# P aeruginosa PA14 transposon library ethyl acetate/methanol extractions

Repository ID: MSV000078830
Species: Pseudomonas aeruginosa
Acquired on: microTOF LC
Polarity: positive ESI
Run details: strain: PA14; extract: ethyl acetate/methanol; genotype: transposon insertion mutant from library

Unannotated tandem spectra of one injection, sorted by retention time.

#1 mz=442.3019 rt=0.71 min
> 50 %: 230.1163
20–50 %: 244.1333
5–20 %: 86.0987 130.0519 132.0806 147.0762 169.1358 196.1139 197.1328 199.0797 211.1470 212.1169 213.0881 215.1444 216.1502 229.1577 232.1325 256.1381 272.1001 313.0490 331.1725 339.1621

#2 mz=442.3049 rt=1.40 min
> 50 %: 230.1147
5–20 %: 70.0700 185.1659 198.1091 201.1171 213.0932 231.1085 233.0805 244.1294 270.1473
≤ 5 %: 227.1189 320.1824 330.2057

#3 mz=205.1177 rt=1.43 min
> 50 %: 115.0581 118.0676 143.0747 144.0820 146.0631
20–50 %: 170.0624
5–20 %: 91.0563 105.0758 116.0586 116.1194 117.0657 119.0708 130.0695 131.0717 132.0834 140.0580 142.0668 147.0930 158.0898 159.0960 160.0906 188.0712

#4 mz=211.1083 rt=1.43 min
> 50 %: 168.0714
20–50 %: 169.0754 183.0994 197.0704
5–20 %: 114.0952 163.1060 182.0879 186.0176 192.0824 196.0586

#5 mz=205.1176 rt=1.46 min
> 50 %: 115.0589 118.0670 143.0770 144.0800 146.0638
20–50 %: 117.0630 130.0691 159.0930
5–20 %: 91.0566 105.0758 106.0451 116.0600 119.0734 127.0601 132.0851 141.0631 142.0716 145.0639 159.0129 160.0883 170.0641 188.0718

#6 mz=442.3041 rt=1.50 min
> 50 %: 230.1147
20–50 %: 213.0917
5–20 %: 86.1009 141.0702 169.1355 185.1627 231.1141 233.0686
≤ 5 %: 72.0776 116.0710 133.0711 151.0526 195.1150 197.1324 210.1105 232.1223 244.1375 279.7441 427.8937

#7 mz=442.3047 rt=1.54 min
> 50 %: 230.1154
20–50 %: 213.0909 233.0715
5–20 %: 70.0680 84.0468 87.1009 147.0835 152.0805 167.0775 185.1698 186.1735 196.0865 202.1306 214.0928 231.1132 234.0752 244.1289 245.1084 308.8891
≤ 5 %: 173.1379 329.1870 361.0324

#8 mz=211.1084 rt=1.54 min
> 50 %: 168.0695
20–50 %: 183.0933
5–20 %: 109.0322 169.0754 184.1006 196.0645 197.0706
≤ 5 %: 91.0529 167.0709

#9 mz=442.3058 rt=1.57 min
> 50 %: 230.1157
20–50 %: 213.0898 233.0735
5–20 %: 71.0694 86.0992 133.0713 144.0690 147.0915 185.1684 201.1082 231.1176 244.1349 368.0921
≤ 5 %: 70.0681 72.0777 173.1343 185.1034 186.1738 214.0839 232.1128 297.1286 355.1708

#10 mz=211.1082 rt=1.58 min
> 50 %: 168.0725
20–50 %: 169.0785 183.0951 196.0639
5–20 %: 95.0494 132.0805 141.0628 144.0690 146.0651 156.0843 167.0696 179.0637 182.0854 184.0943 193.0831 197.0710
≤ 5 %: 105.0429 130.0445 138.0808 177.0518 181.0777

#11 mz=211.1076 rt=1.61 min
> 50 %: 168.0703
20–50 %: 183.0915
5–20 %: 167.0699 169.0699 181.0767 184.1038 196.0653 197.0589
≤ 5 %: 70.0683 105.0473 115.0572 117.0623 118.0575 142.0565 143.0535 154.0842 156.0673 171.0563 191.1470 195.0710 198.0828

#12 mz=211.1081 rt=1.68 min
> 50 %: 168.0715
20–50 %: 183.0944 196.0661
5–20 %: 169.0757 182.0899 197.0730
≤ 5 %: 117.0554 138.1260 150.0676 154.0842 172.0667 181.0821 184.0947 194.0824

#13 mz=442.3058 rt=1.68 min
> 50 %: 230.1166
20–50 %: 233.0710 244.1338
5–20 %: 86.0988 133.0622 147.0823 169.1360 173.1319 174.1334 185.1682 213.0941 227.1104 231.1202 245.1294
≤ 5 %: 70.0683 72.0833 110.0734 112.0888 116.0698 214.0873 234.0825 348.1311

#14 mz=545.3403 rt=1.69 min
> 50 %: 215.1425
20–50 %: 213.0969 216.1411 230.1196
5–20 %: 119.0820 146.0577 166.0581 169.0724 181.0524 195.0711 204.1210 228.1102 231.1175 272.1004 283.0919 284.1118 285.1549 315.1393 384.6505 409.2086 444.4149 528.2440

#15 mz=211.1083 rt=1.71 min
> 50 %: 168.0704
20–50 %: 196.0671
5–20 %: 91.0593 110.0733 118.0574 119.0637 132.0659 169.0728 182.0904 183.0919 184.1011 185.0711 193.0861 197.0744
≤ 5 %: 83.0798 194.0839 195.0491

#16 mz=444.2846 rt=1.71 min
> 50 %: 147.0796 244.1327
20–50 %: 230.1192
5–20 %: 130.0519 148.0828 173.1311 181.0951 185.0884 201.1246 213.0946 227.1030 228.1100 229.1316 245.1376 326.1742 352.1623
≤ 5 %: 70.0682 116.0575 197.1393 198.1330 212.1579 231.1042

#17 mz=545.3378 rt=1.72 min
> 50 %: 215.1387 230.1176
20–50 %: 119.0893 195.0753
5–20 %: 70.0682 130.0883 155.0826 166.1072 169.0578 199.1157 212.1057 216.1409 231.1209 241.1570 246.1481 251.1132 252.1041 256.0974 263.1533 298.1868 316.1962 331.1671

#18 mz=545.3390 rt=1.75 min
> 50 %: 215.1412 230.1167
20–50 %: 331.1661
5–20 %: 119.0868 130.0933 169.0729 169.1360 171.1127 186.0922 195.0767 213.0923 216.1400 241.0645 296.1371 297.1402 298.1873 300.0259 316.1906 317.1949 332.1583 362.0762 365.1758

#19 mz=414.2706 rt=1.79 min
> 50 %: 147.0801 244.1341
20–50 %: 213.1253 227.1053
5–20 %: 70.0706 86.0981 110.0735 130.0544 143.1197 214.1268 245.1389 362.1857 391.1917
≤ 5 %: 115.0956 116.0714 148.0761 155.0750 169.1279 217.1264 219.1128 298.1901 354.6795

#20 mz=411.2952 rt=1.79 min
> 50 %: 213.1251 244.1332
5–20 %: 70.0684 73.9788 116.0783 130.0885 132.0808 143.1178 145.9500 147.0789 173.0800 185.0974 193.1618 212.1490 214.1363 227.1007 236.0437 245.1395 314.1671 346.0887 357.1929
≤ 5 %: 281.2291

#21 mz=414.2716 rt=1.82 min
> 50 %: 244.1330
20–50 %: 130.0536 147.0806 213.1282 227.1063
5–20 %: 70.0718 84.0502 115.0914 143.1221 148.0864 171.1556 214.1333 215.1339
≤ 5 %: 86.1011 110.1001 157.0816 165.1065 190.0997 228.1049 229.1546 245.1351 368.1784

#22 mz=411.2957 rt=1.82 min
> 50 %: 213.1256
20–50 %: 244.1340
5–20 %: 70.0706 72.0833 116.0713 147.0831 171.1519 199.1479 202.1314 208.1109 214.1358 227.1043 229.1554 245.1456 261.1094 356.1451
≤ 5 %: 143.1221 178.1309 188.0925 239.0596 317.0771 342.1861

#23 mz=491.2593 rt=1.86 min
> 50 %: 182.0470 229.1571
20–50 %: 244.1340
5–20 %: 84.0470 101.0254 121.0822 171.0795 183.0561 183.1530 185.0971 217.1362 218.1321 219.1520 230.1652 245.1251 246.0447 250.1243 263.0705 305.1595 324.1591 341.1752 479.1458

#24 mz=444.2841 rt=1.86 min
> 50 %: 244.1346
20–50 %: 147.0784 231.1037 245.1316
5–20 %: 70.0629 130.0493 151.1234 173.1400 181.1036 183.1457 186.1740 193.1526 197.1060 199.1128 200.1063 201.1356 226.1598 227.1075 230.1198 281.1217 361.1303 366.2115

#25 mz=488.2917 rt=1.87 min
> 50 %: 217.1365 229.1581 244.1316 341.1833
20–50 %: 98.0635 120.0842 147.0809 263.0758
5–20 %: 70.0703 88.0375 170.1238 171.0854 183.1131 193.0994 199.0821 201.1265 214.1587 245.1412 246.0834 247.1264 328.1247 359.8717

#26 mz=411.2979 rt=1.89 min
> 50 %: 213.1272
5–20 %: 116.0760 171.1521 214.1320
≤ 5 %: 70.0683 72.0839 215.1252

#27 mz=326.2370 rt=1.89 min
> 50 %: 213.1262
5–20 %: 70.0683 84.0853 85.0140 98.0684 110.0734 116.0738 119.0499 172.0164 180.0844 183.1557 190.0414 205.9738 211.1533 214.1258 215.1381 217.1168 229.1608 240.1252 254.0818 276.1953 312.1026

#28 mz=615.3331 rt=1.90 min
> 50 %: 247.1147
5–20 %: 70.0683 129.1059 181.1008 222.1247 240.1375 248.1154 249.1120 351.1635 358.1465 369.1779
≤ 5 %: 205.0965 226.1121 229.1638 230.1257 245.0819 286.1352 287.1496 337.1959 347.7624 376.1575 484.2365

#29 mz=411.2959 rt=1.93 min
> 50 %: 213.1248
5–20 %: 70.0692 116.0761 171.1490 214.1302
≤ 5 %: 86.0989 98.0465 106.0518 148.0677 172.1576 197.1302 199.1412 203.1268 226.1221 234.1186 245.1098 261.0900 283.1353 295.2757 392.1887

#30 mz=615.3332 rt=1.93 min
> 50 %: 247.1153
20–50 %: 248.1195 369.1773
5–20 %: 70.0631 129.1083 150.0600 159.0774 195.1100 201.1090 209.1008 222.1285 229.1555 240.1362 249.1161 286.1512 337.1821 340.1398 341.1893 351.1748 358.1439 365.1765 466.2374

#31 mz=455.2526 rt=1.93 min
> 50 %: 215.1427
5–20 %: 70.0684 84.0439 102.0598 116.0647 117.0832 136.0738 142.0721 169.1421 195.0787 197.1299 216.1415 229.1115 230.0840 231.0758 245.1298 247.1098 287.1934 315.1398 361.1799 377.1620 385.3015

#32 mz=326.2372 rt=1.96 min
> 50 %: 213.1279
20–50 %: 70.0670 86.0988 116.0727
5–20 %: 98.0621 115.0845 121.0543 130.0520 172.0483 183.1502 184.1566 190.0254 211.1472 214.1253 215.1395 229.1570
≤ 5 %: 136.0880 163.0409 181.1038 185.1639 275.2427 293.1103

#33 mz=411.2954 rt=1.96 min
> 50 %: 213.1236
5–20 %: 70.0683 98.0621 98.1063 116.0736 169.1426 171.1544 182.0830 192.1037 206.1385 215.1351 217.0886 221.1553 224.1801 226.1600 227.1320 240.1746 261.1306 276.8313 284.1654 313.1959 339.2446

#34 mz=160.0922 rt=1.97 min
> 50 %: 117.0604
20–50 %: 78.0517 95.0526 115.0572 118.0685 129.0463 130.0666 132.0514 132.1027 140.0504 143.0764

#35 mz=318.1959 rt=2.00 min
> 50 %: 153.1021 300.1730
20–50 %: 102.0898 120.0793 132.0804 217.1328 227.1189 244.1655
5–20 %: 84.0819 86.0512 86.0926 103.0339 110.0853 118.0710 125.0761 130.0880 135.1009 151.0918 171.0976 255.1203 256.1259 301.1709

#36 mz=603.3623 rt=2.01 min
> 50 %: 244.1328
20–50 %: 197.1327
5–20 %: 70.0689 136.0816 147.0799 169.1349 227.1064 233.1317 245.1318 407.1953
≤ 5 %: 137.0788 198.1339 203.9292 228.1096 261.1292 342.1767 358.1922 360.1913 408.1893 441.2345 457.2438 504.2407

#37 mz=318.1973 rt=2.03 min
> 50 %: 300.1717
20–50 %: 70.0679 181.0989 227.1224 244.1691
5–20 %: 93.0713 120.0843 125.0783 135.0936 147.1119 153.1082 159.0688 199.1120 208.1106 217.1362 218.1295 228.1237 240.0903 245.1021 255.1162 283.1252 301.1771

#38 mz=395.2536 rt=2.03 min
> 50 %: 110.0757 155.0957 249.0972 266.1278
20–50 %: 217.1210 221.1101 267.1302
5–20 %: 120.0883 126.0560 181.0966 188.0867 195.1153 199.1048 208.1082 211.1547 216.1333 235.1230 244.1654 248.1198 250.1008 296.1626 345.1707

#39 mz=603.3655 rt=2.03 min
> 50 %: 244.1331
20–50 %: 197.1317
5–20 %: 136.0787 147.0814 169.1369 227.1077 233.1344 245.1336 261.1251 407.1967 504.2402
≤ 5 %: 70.0693 198.1337 360.1959

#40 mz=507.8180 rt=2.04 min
> 50 %: 217.1193
20–50 %: 191.0857 266.1223 314.1723 474.2074
5–20 %: 110.0789 155.0958 213.1222 218.1205 235.1129 245.1289 300.1518 310.1458 315.1755 318.1592 328.6790 342.6967 343.6848 346.1551 363.1846 473.2269 492.2431

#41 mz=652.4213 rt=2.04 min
> 50 %: 314.1744
20–50 %: 217.1214 339.2073
5–20 %: 195.1165 208.1104 209.1026 226.1208 276.1754 315.1773 322.1792 323.1820 634.3599 635.3660
≤ 5 %: 181.1008 198.1214 207.1058 211.1465 296.1614 321.1970 391.2397 419.2374 427.2567

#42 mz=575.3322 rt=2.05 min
> 50 %: 217.1331 245.1299 428.2140
20–50 %: 226.1182
5–20 %: 70.0682 116.0711 120.0839 132.0805 138.1333 195.1120 200.1179 208.1106 215.1454 229.1546 244.1368 266.1292 323.1769 331.1689 342.1905 343.1886 429.2290 447.2405

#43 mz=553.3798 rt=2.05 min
> 50 %: 244.1311
20–50 %: 183.1521
5–20 %: 70.0682 147.0821 211.1485 212.1095 227.1059 229.1544 245.1333 343.1983 407.1988
≤ 5 %: 88.0435 130.0483 184.1163 215.1298 226.1221 251.1131 260.0704 283.2202 310.2150 322.1779 395.1914

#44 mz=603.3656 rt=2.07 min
> 50 %: 244.1330
5–20 %: 136.0793 147.0809 169.1384 197.1314 233.1327 245.1338 261.1262
≤ 5 %: 198.1337 227.1045 360.1923 361.1976 407.1964 504.2513

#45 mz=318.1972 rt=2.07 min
> 50 %: 300.1735
20–50 %: 84.0840 130.0711 147.1131 227.1167 244.1695 255.1166
5–20 %: 70.0682 125.0750 137.0716 153.1073 165.0818 169.0695 173.1301 181.0999 203.1242 217.1422 226.1586 234.1149 256.1239 283.1226 301.1684

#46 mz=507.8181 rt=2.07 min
> 50 %: 217.1200 314.1749
20–50 %: 208.1112 266.1265 345.1685 346.1565 363.1794 474.2129 491.2370
5–20 %: 70.0679 110.0738 155.0937 191.0817 218.1237 235.1191 237.1172 246.1245 286.1460 315.1812 364.1793 446.2141 473.2246

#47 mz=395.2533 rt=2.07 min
> 50 %: 110.0749 155.0951 266.1281
20–50 %: 217.1194 249.1020
5–20 %: 70.0659 183.1522 208.1118 211.1470 218.1247 220.1230 221.1086 225.1448 235.1204 248.1114 276.1783 296.1626 314.1702 327.1570 328.1353 329.1443 363.1770

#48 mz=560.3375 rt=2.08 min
> 50 %: 217.1216 231.1001
20–50 %: 203.1058
5–20 %: 199.1075 218.1235 232.1021
≤ 5 %: 70.0705 86.0996 140.0771 159.0850 168.0708 185.0905 213.1006 245.1221 330.2127 344.1783

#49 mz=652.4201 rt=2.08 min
> 50 %: 314.1754
20–50 %: 217.1195 315.1729
5–20 %: 181.1036 198.1240 208.1099 209.0933 211.1481 226.1207 244.1285 296.1626 303.1805 322.1828 339.2044 340.2128 436.2550 634.3537
≤ 5 %: 180.1099 213.1245 229.1508 297.1692 321.1952

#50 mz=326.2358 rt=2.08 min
> 50 %: 229.1601
20–50 %: 70.0682 215.1396
5–20 %: 146.0344 164.0379 167.1521 172.0413 180.1127 183.1557 184.1530 185.1751 190.0327 191.0826 208.1042 211.1493 213.1306 224.1702 225.1352 230.1623 246.1480 301.0753 322.1822

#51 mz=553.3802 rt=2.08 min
> 50 %: 244.1313
20–50 %: 147.0807 211.1469 212.1058
5–20 %: 86.0987 130.0561 167.0838 169.1421 183.1547 195.1096 196.0640 201.1227 213.0894 227.1046 230.1135 235.0746 245.1299 264.1531 327.1702
≤ 5 %: 70.0646 217.1213 273.1314

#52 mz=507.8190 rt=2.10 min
> 50 %: 217.1204 314.1699
20–50 %: 155.0964 191.0830 266.1287 345.1677 346.1551 363.1780 473.2245 474.2122
5–20 %: 110.0731 181.0981 208.1127 218.1234 235.1219 237.1160 249.1005 315.1760 328.1835 446.2162 475.2183 476.2635

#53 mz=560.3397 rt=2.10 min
> 50 %: 217.1233
20–50 %: 203.1059 231.0984
5–20 %: 185.0946 199.1083 204.1111 218.1205 232.1043 245.1163 392.1791
≤ 5 %: 70.0667 98.0996 140.0740 141.1033 159.0810 168.0677 169.1049 173.1211 244.1287 246.1174 330.2006 344.1011

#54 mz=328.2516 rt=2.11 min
> 50 %: 229.1583
20–50 %: 215.1402
5–20 %: 70.0699 71.0693 86.0985 97.0670 98.0617 110.0797 151.0603 168.0842 183.1516 184.1525 190.0288 207.1090 208.1114 213.1308 216.1424 226.1176 230.1618 231.1651 276.1943 308.1725

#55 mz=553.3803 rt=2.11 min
> 50 %: 244.1309
5–20 %: 147.0801 183.1499 211.1468 212.1100 245.1318 310.2189
≤ 5 %: 70.0690 116.0752 169.1294 197.1313 201.1260 213.1189 227.1039 229.1616 230.1194 246.1349 309.1314 326.1918 343.1949 407.2739

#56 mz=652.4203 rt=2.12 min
> 50 %: 217.1228 314.1766
20–50 %: 86.0985 208.1058 209.0982 339.2059 634.3428
5–20 %: 180.1160 181.0997 183.1467 191.1023 207.1090 218.1198 226.1146 277.1698 279.1472 315.1727 322.1872 323.2010 419.2182 427.2560 471.9303

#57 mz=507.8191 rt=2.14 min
> 50 %: 217.1210 314.1778
20–50 %: 70.0673 110.0761 155.0928 209.0854 213.1246 266.1325 328.1903 345.1638 346.1504 363.1783 474.2160 475.2123 491.2376
5–20 %: 191.0941 218.1299 244.1370 277.1176 349.0591 413.2153 445.2346

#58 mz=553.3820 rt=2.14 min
> 50 %: 244.1334
20–50 %: 211.1492
5–20 %: 147.0804 183.1513 245.1362 310.2140
≤ 5 %: 70.0682 130.0506 169.1371 197.1308 227.1010 228.1116 229.1579 246.1374 440.2572

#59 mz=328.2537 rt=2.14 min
> 50 %: 215.1422 229.1573
20–50 %: 216.1446
5–20 %: 70.0680 72.0832 87.1011 125.0704 127.1678 128.0535 147.0299 172.0665 181.1037 183.1483 207.1005 208.1108 209.1118 214.1215 225.0302 230.1604 231.1624 243.0677 261.1099

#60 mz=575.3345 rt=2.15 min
> 50 %: 217.1357 245.1326 428.2180
20–50 %: 195.1154 244.1307 331.1650 429.2147
5–20 %: 120.0906 143.1145 178.1308 189.0903 199.1967 216.1744 226.1263 229.1745 234.1086 254.1121 304.2015 314.1400 332.1670 404.7076 471.2396

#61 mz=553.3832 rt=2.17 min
> 50 %: 244.1341
20–50 %: 211.1479
5–20 %: 147.0804 183.1528 245.1355
≤ 5 %: 70.0684 169.1375 212.1473 227.1066 292.2031 310.2155

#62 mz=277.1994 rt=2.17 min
> 50 %: 70.0685 147.0773 169.1358 183.1538 211.1475
20–50 %: 84.0471 130.0527 244.1308
5–20 %: 86.1029 95.0932 98.0644 110.0695 115.0847 137.0719 151.1280 170.1393 184.1533 194.1459 197.1304 227.1038 228.1682 264.2107

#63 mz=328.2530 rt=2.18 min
> 50 %: 215.1427
5–20 %: 70.0677 84.0472 87.1073 121.0334 146.0348 171.0066 173.0762 174.0458 178.1276 181.0946 183.1501 189.1082 198.1279 208.1097 211.1517 216.1449 229.1587 232.0845 234.9971 259.1263 321.0970
